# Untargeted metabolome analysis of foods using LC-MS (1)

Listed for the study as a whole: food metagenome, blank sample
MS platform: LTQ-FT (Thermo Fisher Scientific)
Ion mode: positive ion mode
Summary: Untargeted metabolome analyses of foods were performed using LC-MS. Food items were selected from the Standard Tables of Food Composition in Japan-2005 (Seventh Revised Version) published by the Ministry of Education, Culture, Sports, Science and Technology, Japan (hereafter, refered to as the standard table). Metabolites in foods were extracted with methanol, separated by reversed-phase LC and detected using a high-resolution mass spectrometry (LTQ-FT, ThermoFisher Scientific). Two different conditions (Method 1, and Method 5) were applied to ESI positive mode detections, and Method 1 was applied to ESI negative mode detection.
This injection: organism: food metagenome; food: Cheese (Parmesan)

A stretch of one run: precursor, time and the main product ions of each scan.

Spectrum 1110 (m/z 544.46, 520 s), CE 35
271.1807 70
327.3433 55
343.0366 4
383.3408 53
404.4098 9
411.3754 54
418.2745 12
439.3312 100
439.9537 15
498.3983 4

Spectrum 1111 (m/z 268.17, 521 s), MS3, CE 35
183.9020 2
212.0837 100
252.1060 7

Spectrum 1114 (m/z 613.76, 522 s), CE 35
281.0944 39
287.2032 17
532.9012 95
549.3652 100
568.0408 31
575.9655 48
577.5612 34
587.0729 78
604.5252 21

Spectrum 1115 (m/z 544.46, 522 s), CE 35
270.9955 30
299.2544 100
355.2681 11
383.4275 57
400.3090 13
439.3788 90
492.3207 31
498.1575 17
500.3063 8
502.8621 74
526.2601 14

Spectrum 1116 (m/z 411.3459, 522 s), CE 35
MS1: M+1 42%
123.0158 88
126.8928 58
183.0648 100
185.2086 28
211.1017 87
267.3357 17
339.3362 19
365.1198 42
388.7336 28

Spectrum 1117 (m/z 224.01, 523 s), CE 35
177.9732 2
179.9361 4
180.9113 9
181.9653 2
182.9520 100
186.0977 6
195.2465 4
201.0059 5
205.1912 7
207.1510 10
209.1533 1
213.1698 9
215.1300 14
217.7871 57

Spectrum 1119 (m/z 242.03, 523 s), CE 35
70.9397 7
143.1320 20
149.0852 15
203.0084 41
206.9205 31
213.9772 100
219.0887 73
224.0556 54
232.8739 45
236.2951 9

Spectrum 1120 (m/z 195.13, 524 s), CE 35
69.9437 14
84.0232 39
85.0176 1
87.9489 11
89.1203 2
98.9182 5
100.9109 3
129.0764 50
129.9903 28
130.9276 7
132.9960 10
138.0494 58
138.9105 4
147.0219 100
148.1904 13
148.9409 2
151.1490 3
152.8857 8
155.1384 16
155.8425 3
165.0399 1
169.1931 64
184.2163 10
185.2301 1

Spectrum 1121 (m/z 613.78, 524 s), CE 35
179.2173 100
208.5788 69

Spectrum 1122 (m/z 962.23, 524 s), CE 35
841.1795 100
887.7161 22
926.3060 18

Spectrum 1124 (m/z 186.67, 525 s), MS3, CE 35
62.5585 2
70.0275 1
83.8503 6
129.0681 7
130.1233 3
146.9631 12
155.1803 3
156.6133 2
163.7324 11
168.8788 25
169.7793 17
177.9727 100
178.6923 21

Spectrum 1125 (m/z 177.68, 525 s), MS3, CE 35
70.0203 2
129.7706 5
132.4617 6
133.3284 6
142.1775 4
147.3329 18
148.8314 2
155.0694 2
160.3620 2
163.5463 100
164.2179 3
169.2006 31
